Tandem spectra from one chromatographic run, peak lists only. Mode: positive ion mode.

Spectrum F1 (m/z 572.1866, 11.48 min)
373.143,15
374.132,7
375.101,11
521.275,4
523.074,100
523.814,3
536.532,3
553.507,14
554.514,43
555.467,5

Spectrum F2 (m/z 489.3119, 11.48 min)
377.187,8
433.249,100
489.312,80

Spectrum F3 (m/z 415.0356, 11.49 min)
216.065,5
275.127,30
291.160,6
326.965,100
344.976,61
355.251,5
359.185,5
396.334,12
399.003,5
415.036,80

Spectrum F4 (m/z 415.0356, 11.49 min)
275.080,37
291.061,26
326.916,60
344.919,17
347.229,22
358.345,11
359.132,72
379.314,10
396.258,100
397.279,92

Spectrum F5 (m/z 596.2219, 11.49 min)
281.015,3
354.967,5
371.073,42
503.078,7
519.090,100
528.380,3
577.465,32
578.430,44
579.400,7

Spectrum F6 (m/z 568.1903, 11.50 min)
149.045,12
223.062,20
237.079,75
266.999,21
281.050,70
285.007,12
299.062,26
341.019,10
355.069,100
415.033,13

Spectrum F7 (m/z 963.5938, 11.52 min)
424.273,17
513.292,94
614.447,26
632.451,17
761.484,32
779.483,26
874.550,26
892.581,100
935.675,47
945.645,37

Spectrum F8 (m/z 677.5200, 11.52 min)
231.123,16
245.149,9
344.223,12
358.247,8
447.375,12
546.449,17
560.445,13
564.428,100
578.413,92
659.566,19

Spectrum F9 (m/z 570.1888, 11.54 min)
370.958,10
372.187,5
373.015,27
501.596,3
520.113,8
521.207,100
551.482,4
552.477,20

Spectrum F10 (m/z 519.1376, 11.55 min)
147.065,32
149.044,42
221.084,14
281.050,100
299.061,39
326.966,29
341.016,18
344.975,18
359.028,7
415.035,29

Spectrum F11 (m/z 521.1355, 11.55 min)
280.973,16
282.074,9
283.059,24
329.172,4
385.255,5
397.356,4
453.270,55
502.516,5
503.440,33
505.033,100

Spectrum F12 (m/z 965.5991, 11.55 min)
513.350,53
514.360,75
515.341,33
762.586,24
763.572,24
876.635,27
893.673,39
894.628,100
937.706,48
947.692,51

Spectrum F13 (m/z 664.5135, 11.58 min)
551.462,11
552.327,15
565.589,13
596.410,9
607.522,20
608.432,99
628.547,14
645.801,26
646.574,100
647.525,16

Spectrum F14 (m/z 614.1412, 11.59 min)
451.328,4
505.155,6
579.074,100
595.504,22
596.459,37
597.104,44

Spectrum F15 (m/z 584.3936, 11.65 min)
393.260,28
411.279,54
461.331,39
479.356,37
499.201,100
516.393,22
549.408,15
565.502,39
566.548,98
567.414,88

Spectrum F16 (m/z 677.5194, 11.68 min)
231.105,17
344.247,13
447.345,14
546.429,15
560.455,7
564.423,100
578.417,51
649.508,5
659.505,7

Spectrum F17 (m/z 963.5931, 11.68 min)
424.258,14
513.306,97
614.561,26
632.429,17
761.571,27
779.549,23
874.572,29
892.564,100
935.707,48
945.663,40

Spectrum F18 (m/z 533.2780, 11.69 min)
176.996,6
275.052,5
397.195,6
399.269,8
409.230,13
463.332,8
465.286,100
477.393,6
514.666,9
515.411,42

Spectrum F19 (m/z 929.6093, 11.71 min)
390.218,10
479.294,71
614.463,20
632.420,16
727.514,27
745.484,27
840.564,26
858.581,100
901.633,39
911.629,39

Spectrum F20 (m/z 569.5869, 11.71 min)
284.294,15
285.297,25
286.301,14
359.184,8
363.192,10
389.171,11
431.218,100
432.226,32
501.296,14
551.349,16

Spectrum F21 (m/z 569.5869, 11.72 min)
284.267,58
285.268,100
286.261,62
477.457,7
483.447,13
500.387,9
501.338,58
537.413,10
551.445,78
552.495,12

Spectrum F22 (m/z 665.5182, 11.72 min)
199.180,18
245.185,10
382.262,81
383.265,91
384.326,14
393.346,57
394.350,100
421.342,47
422.345,100
665.515,89

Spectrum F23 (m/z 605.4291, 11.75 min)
547.325,100
549.465,3
569.457,4
586.501,5
587.484,37
588.421,10

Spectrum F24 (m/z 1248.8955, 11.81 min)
1248.029,100
1248.843,53

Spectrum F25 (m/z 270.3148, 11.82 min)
127.031,33
141.063,25
204.040,8
225.138,12
227.275,19
228.039,11
242.080,16
251.295,10
252.197,100
253.163,31

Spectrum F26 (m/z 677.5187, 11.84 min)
231.124,16
344.245,14
447.380,12
546.422,20
560.508,4
564.413,100
578.442,32
649.661,3
658.779,3
659.574,17

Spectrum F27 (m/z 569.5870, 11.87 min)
284.286,33
285.289,64
286.281,34
445.262,17
483.373,23
501.314,95
513.238,10
533.397,15
551.420,100
552.441,8

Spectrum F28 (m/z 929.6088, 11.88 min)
390.255,10
479.339,72
614.445,19
632.428,15
727.520,26
745.500,27
840.591,26
858.602,100
901.699,39
911.724,55

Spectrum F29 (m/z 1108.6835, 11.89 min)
545.358,4
646.304,9
699.342,3
717.393,100
789.549,4
1076.754,4
1090.731,88

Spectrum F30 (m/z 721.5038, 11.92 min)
581.433,7
619.461,18
637.325,7
652.824,6
653.462,27
663.521,8
665.429,10
685.631,15
702.819,27
703.616,100

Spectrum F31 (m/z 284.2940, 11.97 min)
88.110,15
198.248,13
199.168,11
214.224,14
228.825,30
234.248,12
248.301,18
266.190,38
267.241,41
284.292,100

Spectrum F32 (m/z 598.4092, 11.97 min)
393.222,15
411.230,27
443.293,6
461.326,18
479.287,15
513.279,100
563.449,6
579.504,8
580.509,36
581.384,66

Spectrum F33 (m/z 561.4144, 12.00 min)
144.991,12
176.996,100
493.346,6
542.752,6
543.465,22

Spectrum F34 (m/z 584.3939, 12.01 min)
393.273,29
411.250,30
435.354,11
443.440,11
461.315,41
479.416,23
499.248,80
565.504,28
566.492,60
567.391,100

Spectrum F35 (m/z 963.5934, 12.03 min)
424.255,19
513.307,100
614.475,26
632.425,19
761.500,31
779.494,28
874.665,24
892.578,80
935.642,54
945.714,27

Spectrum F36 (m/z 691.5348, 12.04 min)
245.175,12
358.286,8
447.415,7
560.475,14
578.458,100
663.493,4
673.426,8

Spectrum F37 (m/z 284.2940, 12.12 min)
133.114,11
136.175,22
149.031,14
158.022,14
196.925,12
214.096,18
243.030,15
256.163,46
266.207,84
267.250,100

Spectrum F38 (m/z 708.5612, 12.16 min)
607.433,5
640.363,9
650.519,7
652.400,6
663.483,28
672.514,15
673.627,5
689.981,12
690.624,100
691.562,28

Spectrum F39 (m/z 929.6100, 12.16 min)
390.258,16
479.309,94
614.443,22
632.416,26
727.523,37
745.500,40
840.608,32
858.591,100
901.688,70
911.646,42

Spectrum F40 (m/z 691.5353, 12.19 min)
245.155,16
358.270,10
447.484,8
560.460,15
578.454,100
663.614,4
673.596,5

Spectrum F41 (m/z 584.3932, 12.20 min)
343.128,14
393.232,29
411.197,40
461.317,35
479.303,25
499.225,79
549.458,13
565.500,16
566.632,49
567.370,100

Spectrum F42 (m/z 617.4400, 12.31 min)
144.991,13
177.000,100
251.124,5
543.451,4
599.524,15

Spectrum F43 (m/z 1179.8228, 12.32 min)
628.558,6
1041.638,4
1104.006,8
1110.772,6
1121.829,5
1143.856,10
1147.812,6
1161.843,59
1162.768,4
1179.825,100

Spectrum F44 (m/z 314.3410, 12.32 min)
296.296,100
297.233,26
314.343,55

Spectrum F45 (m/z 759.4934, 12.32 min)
257.172,24
275.198,5
349.279,15
485.286,100
553.322,21
567.332,5
683.702,6
701.652,15
740.692,7
741.607,27

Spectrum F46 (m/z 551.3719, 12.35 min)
415.260,8
425.257,9
427.255,11
465.313,9
481.375,7
482.467,24
483.338,100
495.313,7
532.658,7
533.355,83

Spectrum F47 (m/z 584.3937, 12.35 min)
411.195,19
461.294,15
479.424,14
498.341,12
499.336,31
516.349,34
542.450,12
565.492,39
566.495,100
567.397,55

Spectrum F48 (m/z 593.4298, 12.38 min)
525.374,8
534.787,11
535.416,100
557.443,7
574.642,8
575.512,57
576.503,4

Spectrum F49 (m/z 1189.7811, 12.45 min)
828.108,7
828.759,17
909.586,9
927.060,14
927.725,100
1145.730,12
1153.928,9
1157.810,10
1171.806,90
1172.752,11

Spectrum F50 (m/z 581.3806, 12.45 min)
377.210,12
411.290,16
441.311,14
479.256,17
513.357,63
523.396,15
525.373,18
545.425,12
562.522,28
563.446,100

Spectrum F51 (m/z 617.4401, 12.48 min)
144.922,12
176.926,100
250.995,5
543.471,5
549.333,12
581.536,5
599.441,36

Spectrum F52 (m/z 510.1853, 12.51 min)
237.043,12
238.054,5
239.059,11
460.445,7
461.168,100

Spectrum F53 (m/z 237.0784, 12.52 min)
131.172,7
138.997,9
163.203,12
177.140,13
179.233,6
191.110,15
195.044,33
201.155,4
219.112,100
221.043,3

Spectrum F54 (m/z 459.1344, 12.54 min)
163.060,20
221.084,11
237.079,100
266.999,3
281.051,6
355.069,10

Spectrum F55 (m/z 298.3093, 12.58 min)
169.924,7
183.133,8
242.105,20
245.214,9
256.263,17
263.144,40
280.267,100
281.185,96
282.030,8
288.712,9

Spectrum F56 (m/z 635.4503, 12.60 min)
431.305,4
499.149,6
511.335,9
533.409,4
565.389,4
567.296,28
577.516,4
599.417,7
617.474,100
618.438,14

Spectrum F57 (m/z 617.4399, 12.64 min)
144.942,12
176.973,100
251.000,9
543.407,4
599.449,4

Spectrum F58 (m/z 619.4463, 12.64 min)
145.028,7
146.032,4
177.054,100
178.058,63
179.060,18
619.446,51

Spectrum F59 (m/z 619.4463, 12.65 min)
144.957,15
146.021,8
176.994,100
177.967,66
178.976,20
251.039,16
252.015,12
253.124,6
545.513,6
601.481,29

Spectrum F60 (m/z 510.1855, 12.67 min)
236.991,12
238.008,4
239.020,12
461.061,100

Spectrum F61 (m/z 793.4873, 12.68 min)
177.002,74
311.050,30
353.093,12
617.511,100
659.615,8
669.536,12
719.585,10
733.597,7
757.664,9
775.655,60

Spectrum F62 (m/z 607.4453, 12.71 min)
354.276,4
549.635,16
550.434,100
551.066,4
552.331,5
572.515,3
589.582,9
590.514,47

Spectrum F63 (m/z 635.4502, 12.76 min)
308.322,5
499.477,6
511.315,9
533.208,5
565.468,6
566.811,5
567.500,29
599.610,12
617.545,100
618.507,20

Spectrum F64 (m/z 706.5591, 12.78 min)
411.388,3
427.400,7
428.408,4
509.456,4
669.656,6
670.666,9
671.657,3
687.673,76
688.658,100
689.598,7

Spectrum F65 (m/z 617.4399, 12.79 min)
144.935,13
176.980,100
251.038,9
543.362,3
599.563,8

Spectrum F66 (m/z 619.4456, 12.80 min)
145.028,7
146.032,4
177.054,100
178.058,65
179.060,18
343.190,3
601.470,3
619.445,35

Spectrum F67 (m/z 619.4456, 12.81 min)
145.057,10
177.011,76
178.017,48
179.024,15
493.376,10
495.336,26
551.337,34
561.502,20
600.829,10
601.534,100

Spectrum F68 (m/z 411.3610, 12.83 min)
275.199,7
287.094,7
289.065,33
327.171,6
341.169,6
355.179,21
375.313,6
392.238,14
393.295,100
394.299,6

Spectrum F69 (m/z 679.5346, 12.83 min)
245.131,12
358.277,8
435.368,7
548.424,14
566.458,100
651.539,4
660.772,5
661.578,14

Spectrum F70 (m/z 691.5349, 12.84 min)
231.148,10
245.190,5
344.282,8
461.429,9
560.463,18
574.530,5
578.507,100
592.571,29
672.757,12
673.622,41

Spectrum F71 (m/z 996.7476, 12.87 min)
718.272,7
860.685,5
952.866,6
960.792,13
961.853,12
964.512,15
965.804,9
968.654,7
978.632,100
979.706,27

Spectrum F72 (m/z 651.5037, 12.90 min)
203.081,8
316.226,8
449.422,27
520.472,14
538.443,100
623.548,4
633.594,8

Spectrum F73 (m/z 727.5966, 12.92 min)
250.128,15
372.304,14
498.438,8
606.539,18
628.512,14
646.565,100
678.566,20
691.702,8
708.728,19
709.640,43

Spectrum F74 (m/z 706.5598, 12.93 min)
592.626,4
593.518,10
638.549,5
662.689,3
669.655,5
670.631,11
671.616,6
687.597,36
688.608,100
689.605,14

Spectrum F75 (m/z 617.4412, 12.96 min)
144.983,12
177.012,100
251.046,10
423.364,3
493.351,3
543.456,4
549.409,15
581.466,4
598.663,3
599.525,39

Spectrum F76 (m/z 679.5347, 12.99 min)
245.153,14
358.292,9
435.376,8
548.469,15
566.452,100
651.598,3
661.639,9

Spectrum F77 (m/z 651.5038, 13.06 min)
203.062,8
316.206,8
449.374,26
520.418,15
538.374,100
583.345,9
623.561,4
633.459,21

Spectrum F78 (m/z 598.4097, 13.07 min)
332.213,8
393.240,13
411.297,18
461.433,15
479.350,13
513.324,51
563.466,9
579.656,22
580.566,100
581.424,63

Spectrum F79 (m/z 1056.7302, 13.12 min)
592.372,7
625.360,4
643.470,40
661.441,100
675.504,5
891.755,4
1038.802,37
1039.863,3

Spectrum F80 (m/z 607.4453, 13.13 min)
481.390,5
539.473,4
549.393,100
551.371,8
560.474,5
561.490,5
571.474,6
588.558,29
589.529,69
590.495,4

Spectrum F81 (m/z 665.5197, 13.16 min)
217.103,10
330.251,8
449.415,9
548.441,17
565.832,11
566.520,100
637.457,3
647.567,11

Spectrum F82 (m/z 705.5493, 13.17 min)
245.159,13
358.245,9
461.407,9
564.551,3
574.480,14
592.478,100
677.625,4
686.654,6
687.587,21

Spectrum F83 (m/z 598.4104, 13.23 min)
332.184,100
393.220,9
411.207,15
461.300,12
479.378,9
513.351,18
516.524,43
579.513,18
580.542,93
581.457,57

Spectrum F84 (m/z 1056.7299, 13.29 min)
592.427,6
625.427,5
643.389,41
647.385,4
661.406,100
675.538,6
891.773,4
1020.771,3
1038.716,51
1039.846,5

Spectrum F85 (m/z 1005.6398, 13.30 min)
424.176,7
555.342,34
614.446,7
632.431,6
761.498,11
779.484,16
874.654,10
892.588,100
977.706,14
987.747,19

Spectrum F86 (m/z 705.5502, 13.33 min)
245.147,16
358.228,11
461.382,11
574.511,14
591.901,12
592.505,100
593.123,3
677.527,4
686.754,8
687.606,24

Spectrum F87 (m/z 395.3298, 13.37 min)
109.101,6
133.101,7
145.101,12
147.117,11
159.117,12
269.226,6
293.226,9
311.236,13
377.320,23
395.335,100

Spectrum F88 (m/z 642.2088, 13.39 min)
223.063,12
237.079,36
266.998,14
281.050,29
285.010,9
299.061,9
341.018,22
355.069,100
429.087,7
624.456,6

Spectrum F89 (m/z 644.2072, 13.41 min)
357.038,26
371.092,22
372.057,18
373.090,39
447.193,26
594.550,28
595.192,100
609.103,23
625.501,26
626.517,35

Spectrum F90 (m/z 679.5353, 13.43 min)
231.156,12
344.254,10
449.417,9
562.503,15
566.475,5
579.834,10
580.517,100
581.158,4
651.546,5
661.579,7

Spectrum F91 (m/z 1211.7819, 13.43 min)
536.338,10
676.516,11
713.451,17
823.518,18
826.455,36
936.541,73
1083.616,100
1179.688,4
1193.864,20

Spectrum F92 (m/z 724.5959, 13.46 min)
231.096,4
676.670,5
677.693,3
678.972,11
679.588,100
680.238,4
705.607,6
706.590,21

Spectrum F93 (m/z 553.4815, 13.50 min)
443.462,10
461.491,56
485.379,5
534.680,4
535.534,100
536.504,23

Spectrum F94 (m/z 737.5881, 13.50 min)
669.523,5
679.609,24
691.601,4
692.573,6
701.625,13
709.678,3
718.653,31
719.609,100
720.618,8

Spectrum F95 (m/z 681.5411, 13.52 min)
231.170,8
381.383,16
403.149,38
421.378,18
422.381,44
423.385,47
449.373,28
450.376,76
451.379,100
645.628,72

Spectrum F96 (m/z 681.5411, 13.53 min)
450.422,12
550.469,9
563.491,13
564.487,17
567.521,25
568.483,59
581.560,39
582.485,100
645.625,14
663.598,54

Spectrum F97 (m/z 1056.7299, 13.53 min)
592.341,6
643.405,42
661.396,100
891.863,4
1038.755,29

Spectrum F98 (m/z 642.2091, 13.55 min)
223.063,18
237.079,46
266.998,14
281.050,24
285.007,10
299.060,9
341.017,20
355.069,100
359.027,8
429.090,5

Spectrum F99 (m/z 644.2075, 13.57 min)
355.116,16
357.070,22
371.112,28
373.120,30
447.176,27
594.447,20
595.263,100
609.296,18
625.522,19
626.484,48

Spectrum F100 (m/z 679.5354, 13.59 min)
231.097,18
344.245,12
449.376,13
467.412,3
548.457,15
562.497,9
566.448,100
580.447,61
651.696,4
661.482,5

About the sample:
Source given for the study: soil microbial community
Acquired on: LTQ Orbitrap Velos Pro
Treatment: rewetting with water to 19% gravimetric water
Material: arid grassland soil
Method: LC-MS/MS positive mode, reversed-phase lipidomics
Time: 30 min after wet-up
Dataset: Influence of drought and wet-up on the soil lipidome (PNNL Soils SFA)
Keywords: soil lipidomics, drought, wet-up
